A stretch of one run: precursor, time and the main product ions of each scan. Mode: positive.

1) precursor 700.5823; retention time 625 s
184.077, 99.2
185.080, 6.2
252.273, 9.9
264.273, 100.0
265.277, 21.4
282.283, 14.2
502.506, 5.8
520.516, 17.7
521.520, 7.6
682.573, 8.2

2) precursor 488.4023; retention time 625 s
99.081, 17.2
211.210, 23.3
243.163, 100.0
265.145, 15.0
271.195, 12.5
355.291, 52.6
356.294, 18.7
383.321, 89.6
384.327, 11.3
467.476, 19.8

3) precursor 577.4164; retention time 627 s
123.058, 4.4
195.103, 12.8
299.191, 4.9
321.171, 11.9
383.322, 12.6
384.322, 4.3
405.303, 4.5
467.381, 7.2
489.364, 13.3
577.417, 100.0

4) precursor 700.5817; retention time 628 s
184.076, 6.5
252.273, 10.5
264.273, 100.0
265.276, 20.5
282.284, 15.3
502.506, 6.6
520.517, 17.6
521.520, 7.0
682.572, 8.8
683.575, 4.4

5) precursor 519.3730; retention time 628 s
236.244, 3.3
243.164, 3.7
252.273, 8.6
264.273, 100.0
265.274, 12.9
282.284, 15.5
381.305, 4.9
409.338, 9.2
410.341, 3.4
519.373, 30.2

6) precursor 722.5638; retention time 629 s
184.077, 5.4
720.521, 0.6
722.563, 100.0

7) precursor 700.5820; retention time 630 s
184.077, 8.7
252.273, 10.9
264.273, 100.0
265.276, 21.4
282.284, 15.0
502.506, 5.9
520.517, 15.3
521.519, 5.8
682.571, 7.2
683.573, 3.5

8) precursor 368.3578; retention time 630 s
109.102, 3.8
282.321, 100.0
283.324, 21.5
284.304, 4.5
308.333, 3.7
324.331, 7.2
326.349, 21.0
327.354, 3.9
366.117, 4.8
366.142, 4.7

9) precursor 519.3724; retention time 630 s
243.162, 7.0
252.274, 7.7
264.274, 46.3
265.276, 11.1
282.282, 7.4
297.210, 8.1
327.261, 10.1
409.337, 18.1
431.320, 7.7
519.372, 100.0

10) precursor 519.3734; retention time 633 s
121.102, 2.0
215.131, 19.4
216.135, 4.2
237.114, 9.0
409.338, 29.6
410.342, 9.0
411.345, 2.1
431.319, 12.3
432.330, 4.5
519.373, 100.0

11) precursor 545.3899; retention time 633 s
99.083, 2.6
243.162, 14.9
244.165, 2.8
265.146, 7.2
407.323, 9.0
429.305, 5.6
435.355, 14.1
436.358, 5.1
457.335, 7.4
545.390, 100.0

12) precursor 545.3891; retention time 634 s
243.164, 21.0
244.166, 4.2
265.145, 9.7
407.321, 8.1
408.326, 4.2
429.305, 5.3
435.354, 14.6
436.359, 4.1
457.335, 4.5
545.389, 100.0

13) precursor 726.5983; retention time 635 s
184.076, 17.7
250.257, 6.6
252.272, 10.1
264.273, 100.0
265.277, 18.5
282.284, 15.1
528.522, 7.3
546.533, 17.4
547.534, 7.9
708.586, 10.7

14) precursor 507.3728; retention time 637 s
243.162, 6.1
271.199, 10.0
285.210, 7.8
299.227, 11.4
313.248, 8.0
327.259, 7.3
335.231, 6.2
397.339, 27.0
419.315, 8.8
507.374, 100.0

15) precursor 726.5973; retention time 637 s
184.077, 48.1
262.254, 9.8
264.273, 100.0
265.277, 14.7
282.285, 15.1
528.519, 7.8
546.531, 18.6
547.536, 8.1
708.586, 9.5
724.578, 12.7

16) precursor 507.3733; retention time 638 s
155.148, 4.9
257.178, 7.4
285.208, 4.4
313.248, 5.5
335.226, 4.9
355.291, 6.2
397.335, 18.2
398.343, 6.1
419.322, 7.0
507.373, 100.0

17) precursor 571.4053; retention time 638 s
127.111, 8.2
271.193, 24.4
272.201, 4.2
293.175, 11.9
405.304, 11.1
461.368, 22.3
465.406, 4.6
483.351, 16.0
484.359, 4.6
571.403, 100.0

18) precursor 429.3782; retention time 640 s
149.100, 12.2
159.121, 11.5
163.114, 18.9
165.093, 100.0
166.098, 20.7
177.095, 23.7
191.111, 18.7
205.124, 15.4
219.143, 13.6
429.376, 19.6

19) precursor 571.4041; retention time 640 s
243.160, 5.4
265.144, 5.4
461.374, 9.5
484.353, 6.9
571.404, 100.0

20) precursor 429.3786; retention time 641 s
149.100, 9.0
163.114, 20.8
165.093, 100.0
166.096, 13.6
177.095, 18.3
191.109, 16.6
205.126, 21.0
219.143, 8.3
233.159, 8.0
429.377, 19.6

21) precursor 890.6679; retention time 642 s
236.241, 29.2
264.273, 95.0
265.276, 17.6
282.284, 15.1
530.537, 21.3
531.541, 9.4
548.548, 100.0
549.551, 45.3
872.657, 19.6
873.661, 11.3

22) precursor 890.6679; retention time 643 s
236.241, 30.4
252.273, 8.7
264.273, 100.0
265.276, 19.4
282.283, 14.5
530.537, 17.9
548.548, 83.1
549.551, 37.0
872.656, 15.0
873.662, 9.4

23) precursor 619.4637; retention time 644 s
299.227, 10.6
321.245, 11.5
393.977, 14.3
455.995, 13.2
475.999, 12.6
477.996, 25.6
531.408, 11.4
540.013, 77.1
558.024, 25.9
619.463, 100.0

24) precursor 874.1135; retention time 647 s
186.129, 4.3
220.041, 5.2
447.294, 4.2
505.344, 4.9
563.387, 5.6
575.513, 56.2
576.516, 13.3
795.555, 4.2
872.602, 6.1
874.112, 100.0

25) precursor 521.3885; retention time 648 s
99.083, 7.6
248.241, 5.5
299.227, 20.4
321.208, 8.6
327.257, 9.4
355.290, 13.4
383.321, 26.4
384.324, 7.2
405.302, 9.9
521.388, 100.0

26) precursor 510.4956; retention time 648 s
224.241, 11.0
236.241, 100.0
237.244, 19.7
252.273, 3.6
254.252, 16.4
255.255, 3.2
264.273, 32.4
265.275, 6.1
282.284, 5.5
492.483, 3.0

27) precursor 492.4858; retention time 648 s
224.241, 11.4
236.241, 100.0
237.246, 22.7
252.274, 5.1
254.253, 15.7
255.254, 5.1
256.269, 3.1
264.273, 34.3
265.276, 7.2
282.283, 6.2

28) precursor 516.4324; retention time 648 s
99.083, 12.2
237.244, 12.4
271.196, 55.5
299.228, 25.6
327.263, 15.8
355.288, 14.4
383.321, 100.0
384.324, 18.8
405.301, 11.5
411.354, 16.5

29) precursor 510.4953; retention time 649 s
224.241, 11.3
225.243, 2.0
236.241, 100.0
237.245, 18.8
252.272, 3.1
254.252, 14.2
255.255, 2.5
264.273, 30.4
265.276, 7.0
282.284, 4.7

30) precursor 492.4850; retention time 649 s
224.244, 12.4
236.241, 100.0
237.245, 17.8
238.248, 4.2
252.272, 3.0
254.251, 16.0
256.267, 3.5
264.273, 33.0
265.277, 3.8
282.282, 7.4

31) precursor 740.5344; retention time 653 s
252.275, 4.6
263.241, 7.4
264.273, 21.6
306.285, 8.6
534.531, 5.6
546.531, 5.7
564.546, 7.3
599.511, 100.0
600.515, 47.6
601.515, 11.9

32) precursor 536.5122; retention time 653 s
224.240, 5.2
236.240, 25.4
250.261, 7.0
254.253, 8.4
262.256, 100.0
263.260, 15.5
264.271, 27.8
265.280, 5.8
280.267, 17.3
282.285, 14.5

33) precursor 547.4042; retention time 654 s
99.082, 2.1
243.163, 13.3
265.145, 7.3
409.337, 7.6
410.344, 3.1
431.321, 4.0
437.368, 14.2
438.373, 5.0
459.351, 5.9
547.404, 100.0

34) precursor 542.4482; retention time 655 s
99.082, 13.0
135.119, 10.0
243.163, 100.0
244.166, 9.1
265.258, 17.1
297.209, 7.2
409.337, 50.0
410.344, 11.6
437.369, 65.7
438.370, 21.3

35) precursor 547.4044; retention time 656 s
99.082, 3.8
243.163, 18.4
265.146, 9.5
297.211, 4.9
409.339, 10.8
410.341, 3.5
437.369, 18.2
438.374, 8.0
459.351, 6.0
547.404, 100.0

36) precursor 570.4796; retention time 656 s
127.113, 28.2
263.240, 10.2
271.195, 100.0
272.198, 15.6
293.175, 13.8
407.320, 49.9
408.325, 13.6
435.354, 18.2
463.385, 42.5
464.387, 11.6

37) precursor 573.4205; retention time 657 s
127.114, 6.9
271.195, 18.2
293.178, 7.4
407.321, 8.3
429.304, 8.5
463.385, 16.0
464.390, 5.1
485.366, 6.7
486.373, 4.2
573.420, 100.0

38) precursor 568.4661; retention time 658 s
109.103, 14.1
127.114, 33.2
135.118, 11.2
243.162, 11.1
263.242, 12.2
271.194, 100.0
407.321, 59.2
435.356, 10.0
463.383, 53.1
464.386, 13.0

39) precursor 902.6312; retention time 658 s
117.095, 4.9
278.289, 3.7
562.564, 5.1
563.387, 3.7
601.528, 39.7
602.530, 17.0
679.473, 3.6
737.509, 3.7
853.595, 4.1
902.635, 100.0

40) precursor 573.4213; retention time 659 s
127.111, 2.9
271.196, 13.7
272.198, 4.5
293.176, 7.8
407.314, 4.8
429.310, 4.0
463.386, 15.4
464.402, 4.8
485.371, 4.6
573.421, 100.0

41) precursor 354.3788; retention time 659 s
284.301, 10.8
336.365, 8.4
354.378, 100.0

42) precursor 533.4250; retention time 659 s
271.198, 29.1
285.216, 27.8
313.246, 33.4
327.257, 43.7
341.276, 30.5
365.111, 34.4
369.304, 42.3
397.339, 57.5
531.389, 38.3
533.421, 100.0

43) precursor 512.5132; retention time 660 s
226.257, 8.2
238.256, 37.3
239.259, 5.4
256.268, 100.0
257.271, 20.0
274.277, 10.2
476.490, 11.2
494.500, 85.5
495.504, 41.5
510.568, 7.0

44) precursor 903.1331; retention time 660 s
236.242, 20.1
544.554, 9.5
562.563, 28.1
563.571, 10.2
601.529, 41.8
602.533, 19.4
679.472, 4.8
886.674, 6.0
887.671, 4.9
903.135, 100.0

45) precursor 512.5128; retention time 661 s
226.254, 5.1
238.257, 31.7
239.263, 7.0
256.268, 100.0
257.271, 19.6
274.279, 7.3
476.491, 9.1
494.502, 68.6
495.507, 27.3
510.567, 7.7

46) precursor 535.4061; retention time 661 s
271.195, 5.0
285.214, 6.6
313.243, 8.0
369.307, 8.2
397.341, 17.2
398.340, 6.0
411.352, 5.7
425.369, 6.4
533.425, 18.6
535.407, 100.0

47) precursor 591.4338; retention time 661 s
125.023, 14.2
155.146, 18.3
297.214, 12.6
299.227, 20.5
407.323, 13.4
467.418, 93.5
468.424, 29.5
489.400, 81.4
490.404, 19.8
591.432, 100.0

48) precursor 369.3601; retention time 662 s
95.089, 29.3
105.073, 20.5
109.103, 27.0
133.104, 30.7
135.120, 38.4
147.120, 100.0
149.137, 32.0
161.137, 70.2
175.153, 24.7
369.360, 50.6

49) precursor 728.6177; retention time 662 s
236.243, 15.7
252.274, 10.2
264.275, 100.0
265.278, 17.5
282.286, 11.6
530.541, 7.2
548.553, 16.6
549.555, 8.4
710.604, 9.2
711.612, 5.4

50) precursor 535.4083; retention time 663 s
95.088, 7.5
257.182, 7.1
257.214, 15.2
271.197, 9.6
337.279, 7.3
369.310, 8.1
425.370, 27.3
447.349, 12.2
533.427, 19.5
535.409, 100.0

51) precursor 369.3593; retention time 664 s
95.088, 35.8
109.104, 35.4
119.088, 24.4
133.104, 37.6
135.120, 42.3
147.121, 100.0
149.136, 27.7
161.136, 74.8
175.152, 30.1
369.358, 46.9

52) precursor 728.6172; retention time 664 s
236.243, 17.7
252.279, 6.2
264.275, 100.0
265.278, 16.7
282.285, 14.5
530.535, 7.3
548.551, 21.3
549.552, 8.6
710.602, 9.5
725.535, 18.7

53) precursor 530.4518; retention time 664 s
127.114, 19.5
225.226, 9.8
257.182, 38.0
271.197, 64.1
285.213, 15.0
341.274, 17.0
369.312, 55.5
425.373, 100.0
426.381, 12.4
447.353, 13.7

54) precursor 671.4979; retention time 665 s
184.078, 4.7
317.215, 20.8
318.217, 3.1
319.229, 4.0
337.282, 4.2
355.292, 8.3
443.285, 7.2
583.445, 11.2
585.459, 3.2
671.498, 100.0

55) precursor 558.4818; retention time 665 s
257.180, 90.7
257.213, 39.1
271.196, 100.0
325.246, 57.3
369.303, 38.7
423.353, 99.6
437.367, 95.1
445.340, 55.6
451.392, 93.8
459.341, 51.6

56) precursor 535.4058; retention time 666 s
243.165, 9.3
257.179, 8.4
285.211, 4.8
365.114, 5.2
383.319, 4.8
397.340, 7.1
425.374, 15.0
439.383, 7.1
447.353, 5.0
535.406, 100.0

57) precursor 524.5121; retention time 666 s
236.241, 4.0
238.257, 12.7
250.258, 100.0
251.261, 19.8
252.269, 3.1
264.273, 8.6
265.279, 3.0
268.268, 15.4
269.275, 2.7
522.607, 20.4

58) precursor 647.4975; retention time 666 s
263.166, 8.1
293.216, 8.1
321.246, 7.0
327.260, 9.2
355.294, 6.8
475.347, 4.0
531.410, 6.0
644.111, 4.2
645.479, 47.6
647.495, 100.0

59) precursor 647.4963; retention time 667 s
263.165, 7.0
293.215, 9.5
321.245, 9.8
327.260, 8.3
355.291, 3.9
447.318, 4.5
531.411, 3.6
559.442, 6.4
645.480, 25.2
647.496, 100.0

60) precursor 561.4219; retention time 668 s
257.179, 10.2
279.153, 4.0
297.218, 3.8
369.307, 3.4
451.389, 11.1
465.415, 4.1
473.366, 4.2
559.432, 4.3
559.523, 3.8
561.422, 100.0

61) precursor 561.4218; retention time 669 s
135.117, 4.6
257.176, 13.0
297.209, 6.6
319.195, 5.6
423.359, 3.9
451.384, 14.1
559.387, 6.8
559.459, 4.5
559.524, 6.1
561.420, 100.0

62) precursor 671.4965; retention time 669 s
184.077, 12.6
263.165, 6.8
289.184, 12.3
293.214, 6.8
337.283, 6.0
381.306, 9.1
383.322, 5.2
389.233, 4.9
585.454, 5.6
671.497, 100.0

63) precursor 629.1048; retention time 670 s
183.176, 8.1
211.210, 8.4
327.258, 30.3
355.291, 64.3
356.294, 11.5
381.307, 39.2
493.432, 10.8
521.466, 29.2
522.467, 11.6
629.103, 100.0

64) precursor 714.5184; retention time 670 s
304.269, 5.2
549.428, 5.2
573.496, 100.0
574.498, 42.6
575.509, 5.3
647.499, 8.0
649.507, 7.2
711.433, 14.7
711.491, 11.2
712.452, 10.1

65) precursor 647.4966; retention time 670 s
293.214, 15.8
294.219, 3.4
321.247, 4.2
327.259, 4.4
355.290, 11.4
419.284, 7.7
559.443, 8.8
560.447, 4.4
561.458, 3.1
647.496, 100.0

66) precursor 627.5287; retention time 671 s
327.261, 28.7
355.292, 100.0
356.296, 24.5
381.308, 46.5
397.299, 14.7
521.465, 31.7
522.474, 16.5
537.466, 14.8
624.044, 20.8
625.452, 25.5

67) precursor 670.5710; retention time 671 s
289.182, 61.8
293.214, 88.6
319.229, 66.3
321.243, 56.5
337.281, 62.1
353.277, 89.4
355.291, 100.0
381.309, 86.1
585.457, 91.7
667.407, 75.5

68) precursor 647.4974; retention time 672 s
123.058, 4.4
293.215, 12.6
321.247, 9.0
327.262, 5.6
355.292, 6.0
383.323, 3.1
419.285, 4.6
559.443, 11.4
560.443, 4.9
647.495, 100.0

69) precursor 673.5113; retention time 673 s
184.078, 25.0
273.191, 3.2
293.214, 5.1
319.231, 6.5
355.290, 5.0
419.284, 4.0
557.425, 3.7
585.460, 5.5
671.494, 16.4
673.512, 100.0

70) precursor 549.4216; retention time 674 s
99.083, 5.0
299.228, 13.2
321.209, 5.0
327.259, 11.1
355.293, 7.2
383.323, 8.1
411.355, 19.0
412.356, 6.8
433.336, 9.6
549.422, 100.0

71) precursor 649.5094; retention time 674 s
123.057, 15.9
265.182, 4.9
293.212, 5.5
321.246, 9.9
355.289, 5.7
383.321, 4.8
559.447, 7.7
608.436, 5.2
647.497, 100.0
649.510, 74.7

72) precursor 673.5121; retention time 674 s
184.077, 23.5
319.231, 9.8
355.294, 4.6
381.308, 3.9
409.337, 3.8
445.303, 3.5
585.458, 5.1
586.461, 3.7
671.499, 8.8
673.512, 100.0

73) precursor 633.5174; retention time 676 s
313.286, 3.7
321.245, 20.0
322.245, 2.5
355.293, 2.5
377.241, 2.1
377.275, 8.1
378.265, 2.0
549.442, 1.7
630.116, 2.9
633.514, 100.0

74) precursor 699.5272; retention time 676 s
184.077, 13.5
293.212, 12.5
407.322, 9.2
409.343, 4.1
419.289, 11.1
420.298, 4.2
573.500, 4.1
611.473, 7.8
697.510, 10.2
699.527, 100.0

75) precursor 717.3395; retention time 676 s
135.120, 5.5
195.089, 7.5
239.248, 6.1
299.223, 9.0
321.204, 5.5
549.422, 100.0
550.422, 26.9
573.492, 36.0
574.495, 16.7
575.505, 7.9

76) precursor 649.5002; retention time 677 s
123.058, 94.6
124.063, 8.6
265.180, 9.7
353.278, 8.6
355.293, 29.4
407.319, 9.3
547.479, 11.8
559.436, 8.4
560.455, 6.8
647.494, 100.0

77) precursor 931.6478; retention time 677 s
186.129, 5.3
417.257, 7.6
475.298, 10.2
591.383, 8.4
592.387, 5.6
649.426, 9.2
707.468, 5.5
928.648, 6.0
929.159, 4.9
931.648, 100.0

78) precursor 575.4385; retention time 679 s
127.114, 3.7
271.196, 10.6
293.177, 4.7
409.340, 4.3
437.371, 9.1
438.371, 3.9
459.349, 6.2
465.404, 7.0
487.381, 4.3
575.437, 100.0

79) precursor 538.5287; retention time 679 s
252.273, 12.2
253.279, 1.5
256.270, 2.8
264.274, 100.0
265.277, 19.8
266.280, 2.7
282.285, 17.7
283.286, 3.6
520.523, 2.6
521.524, 2.1

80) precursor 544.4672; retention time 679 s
127.113, 41.8
239.246, 23.6
243.164, 24.7
271.195, 100.0
272.199, 20.7
383.321, 53.3
411.355, 19.0
439.386, 94.3
440.391, 30.2
461.365, 13.7

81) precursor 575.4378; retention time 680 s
127.115, 7.3
271.197, 16.0
272.199, 3.4
293.177, 8.7
409.338, 8.0
431.323, 4.4
465.403, 12.9
466.405, 6.9
487.387, 5.8
575.438, 100.0

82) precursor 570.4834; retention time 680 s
127.114, 36.5
265.259, 14.1
271.196, 100.0
272.199, 15.2
299.227, 12.4
409.338, 72.6
410.344, 9.4
437.372, 15.5
465.403, 65.8
466.407, 14.6

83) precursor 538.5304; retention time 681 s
236.239, 6.7
252.275, 12.5
253.277, 2.7
264.273, 100.0
265.278, 28.5
282.285, 23.2
283.288, 5.0
502.501, 2.3
520.519, 6.9
535.340, 2.5

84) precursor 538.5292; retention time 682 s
236.242, 5.7
237.245, 1.6
252.274, 9.9
253.278, 2.9
264.274, 100.0
265.277, 21.6
266.280, 2.2
282.284, 17.1
283.290, 3.2
520.521, 3.6

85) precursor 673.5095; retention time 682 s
123.058, 11.7
184.077, 22.3
291.199, 11.2
319.230, 14.6
355.292, 15.0
383.324, 8.2
445.305, 6.6
585.463, 6.0
587.477, 7.4
673.513, 100.0

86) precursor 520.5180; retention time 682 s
236.239, 6.4
252.273, 14.9
254.254, 1.7
256.269, 3.0
264.274, 100.0
265.278, 21.5
266.282, 2.3
282.286, 16.3
283.288, 4.2
520.519, 3.1

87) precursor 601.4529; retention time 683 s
155.146, 4.8
299.228, 13.0
300.234, 3.2
321.209, 6.6
407.323, 9.6
429.312, 4.0
491.418, 14.6
492.420, 5.8
513.402, 5.3
601.453, 100.0

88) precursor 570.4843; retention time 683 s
127.115, 43.0
135.122, 30.2
271.198, 76.3
272.200, 27.3
297.211, 49.9
383.329, 24.6
409.338, 62.4
465.402, 100.0
466.410, 28.9
487.386, 17.4

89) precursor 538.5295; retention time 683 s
236.242, 6.9
237.244, 1.6
252.274, 11.7
253.276, 2.5
264.274, 100.0
265.277, 20.3
266.282, 2.1
282.285, 17.7
283.289, 4.0
520.520, 3.0

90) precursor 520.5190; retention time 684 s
236.241, 7.5
237.244, 1.8
252.274, 11.1
253.278, 3.3
264.274, 100.0
265.278, 21.4
266.282, 1.6
282.285, 15.5
283.286, 4.6
520.521, 2.4

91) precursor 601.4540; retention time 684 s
299.226, 10.4
300.232, 2.8
321.210, 5.3
407.321, 5.2
429.311, 4.1
491.416, 14.4
492.423, 4.6
513.400, 7.0
535.439, 6.9
601.454, 100.0

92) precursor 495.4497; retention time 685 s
81.073, 8.4
83.088, 8.8
85.103, 12.5
95.088, 19.0
109.104, 19.7
123.120, 9.3
183.179, 12.7
211.208, 16.2
239.243, 12.0
495.449, 100.0

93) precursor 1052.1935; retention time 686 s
133.091, 4.2
257.219, 3.7
309.284, 37.0
310.289, 10.8
964.140, 4.9
964.643, 3.4
965.136, 3.4
1049.208, 2.5
1049.712, 4.5
1052.193, 100.0

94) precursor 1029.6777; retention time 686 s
133.086, 2.1
309.284, 41.4
310.290, 6.5
311.292, 1.8
613.454, 1.6
941.588, 1.7
942.128, 4.3
942.644, 2.5
1027.691, 4.8
1029.678, 100.0

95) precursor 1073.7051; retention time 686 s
133.086, 4.3
309.286, 35.2
310.290, 12.0
985.646, 12.0
986.153, 20.6
986.653, 16.3
987.151, 6.3
994.660, 4.0
1071.719, 3.8
1073.703, 100.0

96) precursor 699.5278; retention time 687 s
184.077, 3.9
291.198, 11.3
293.216, 5.0
317.214, 4.7
409.334, 6.2
417.270, 6.2
419.285, 3.6
611.472, 6.3
612.484, 3.9
699.528, 100.0

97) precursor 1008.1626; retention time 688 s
133.087, 2.9
309.167, 2.0
309.285, 30.1
310.289, 5.9
569.316, 1.7
1005.190, 1.7
1005.688, 2.4
1006.144, 1.9
1006.192, 2.6
1008.162, 100.0

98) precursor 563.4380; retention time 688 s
262.260, 11.4
263.259, 5.4
264.272, 13.4
282.287, 5.5
299.229, 7.0
369.300, 5.5
425.366, 5.2
561.334, 6.5
561.456, 33.5
563.440, 100.0

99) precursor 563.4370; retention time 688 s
127.115, 4.6
262.257, 7.8
264.273, 15.7
299.224, 7.4
369.306, 5.7
425.372, 8.1
453.406, 4.8
561.342, 6.2
561.459, 19.7
563.437, 100.0

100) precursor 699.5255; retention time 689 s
291.197, 10.7
317.215, 7.6
383.318, 4.0
409.339, 6.4
419.280, 4.0
443.292, 4.7
561.457, 3.7
613.489, 4.1
697.151, 4.2
699.529, 100.0

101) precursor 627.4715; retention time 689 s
183.177, 4.0
327.258, 8.3
349.236, 4.5
405.308, 5.4
517.439, 7.9
518.441, 4.8
561.455, 20.7
562.455, 5.6
624.039, 6.9
627.469, 100.0

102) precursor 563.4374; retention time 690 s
264.274, 41.0
265.277, 5.1
282.279, 6.3
285.213, 8.0
299.228, 6.5
369.307, 5.2
425.368, 10.7
439.381, 6.5
561.459, 16.9
563.438, 100.0

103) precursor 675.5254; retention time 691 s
184.076, 21.1
263.167, 6.9
291.200, 6.4
293.218, 5.6
321.248, 6.4
355.292, 5.2
383.325, 8.1
419.288, 3.9
673.512, 69.1
675.527, 100.0

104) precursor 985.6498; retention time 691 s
133.093, 2.9
309.285, 30.0
310.290, 9.0
613.450, 3.2
897.588, 3.5
898.090, 5.8
898.596, 3.6
983.182, 2.5
983.677, 2.2
985.649, 100.0

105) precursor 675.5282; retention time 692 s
184.077, 20.3
291.197, 4.2
293.214, 6.4
321.249, 9.7
383.323, 5.8
447.317, 3.8
503.385, 3.8
559.443, 5.2
673.514, 48.2
675.527, 100.0

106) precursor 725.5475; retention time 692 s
317.214, 14.2
319.231, 4.2
409.340, 7.7
443.283, 8.0
444.286, 3.9
563.436, 3.0
587.477, 3.0
637.489, 7.8
638.491, 3.1
725.543, 100.0

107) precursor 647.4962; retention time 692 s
355.292, 5.5
365.229, 6.2
383.319, 7.0
391.254, 7.6
447.308, 7.2
521.469, 26.2
543.444, 25.6
544.451, 7.7
645.480, 23.8
647.497, 100.0

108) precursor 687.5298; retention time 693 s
184.074, 4.6
287.207, 5.7
319.228, 7.4
599.476, 4.9
601.486, 5.6
685.456, 9.0
687.526, 100.0

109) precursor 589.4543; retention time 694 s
285.205, 4.4
299.226, 5.6
423.363, 2.7
465.399, 4.4
479.423, 3.4
501.392, 2.9
502.404, 2.8
587.473, 11.0
587.562, 3.0
589.453, 100.0

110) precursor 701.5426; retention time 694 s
184.077, 3.9
291.199, 4.7
319.229, 4.7
445.298, 4.2
563.429, 5.1
613.491, 5.3
698.468, 4.1
699.459, 8.7
699.528, 58.9
701.546, 100.0

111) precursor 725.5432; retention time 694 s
301.221, 3.4
317.213, 16.0
318.219, 4.9
409.339, 10.3
443.287, 11.6
445.300, 4.1
589.448, 3.7
637.495, 7.1
639.498, 5.1
725.543, 100.0

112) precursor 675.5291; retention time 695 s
184.077, 5.7
293.215, 9.7
321.245, 7.9
355.293, 4.9
383.323, 4.9
447.316, 5.2
559.444, 4.4
587.474, 4.3
673.516, 12.1
675.529, 100.0

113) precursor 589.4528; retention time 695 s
285.214, 11.0
286.219, 3.8
299.229, 5.5
307.193, 7.7
409.344, 4.0
479.418, 14.9
480.416, 5.4
501.398, 8.6
587.474, 8.6
589.453, 100.0

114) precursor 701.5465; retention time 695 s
184.077, 4.2
291.197, 5.1
293.213, 4.5
319.234, 4.6
409.341, 4.0
585.466, 3.6
611.477, 5.2
698.961, 3.9
699.530, 74.5
701.543, 100.0

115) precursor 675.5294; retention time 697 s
293.214, 7.4
321.247, 12.9
355.292, 6.2
383.321, 3.3
419.287, 3.0
447.315, 6.2
587.475, 8.6
588.480, 3.5
673.512, 7.3
675.529, 100.0

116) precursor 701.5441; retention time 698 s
293.215, 7.4
319.230, 3.0
321.243, 2.3
409.341, 3.4
419.285, 4.7
420.285, 1.9
613.494, 5.5
614.494, 2.3
699.529, 12.1
701.545, 100.0

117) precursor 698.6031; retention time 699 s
271.235, 26.6
293.214, 95.0
319.230, 28.1
321.249, 31.2
381.307, 53.6
397.303, 40.1
409.338, 100.0
419.285, 66.3
591.509, 52.2
613.494, 83.0

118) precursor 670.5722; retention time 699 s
293.214, 57.8
355.292, 32.7
383.324, 100.0
397.304, 64.0
419.283, 38.9
565.493, 62.5
587.474, 45.9
667.463, 90.5
667.800, 77.4
668.135, 50.3

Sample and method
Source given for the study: food metagenome
Mass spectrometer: maXis
Preparation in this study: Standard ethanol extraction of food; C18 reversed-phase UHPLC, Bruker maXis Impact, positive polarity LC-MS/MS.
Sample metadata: method: C18 RP-UHPLC, positive polarity, maXis Impact; food item: butter; material: food; extract: ethanol
Study: GFOP - Food - Plate9 complex
MassIVE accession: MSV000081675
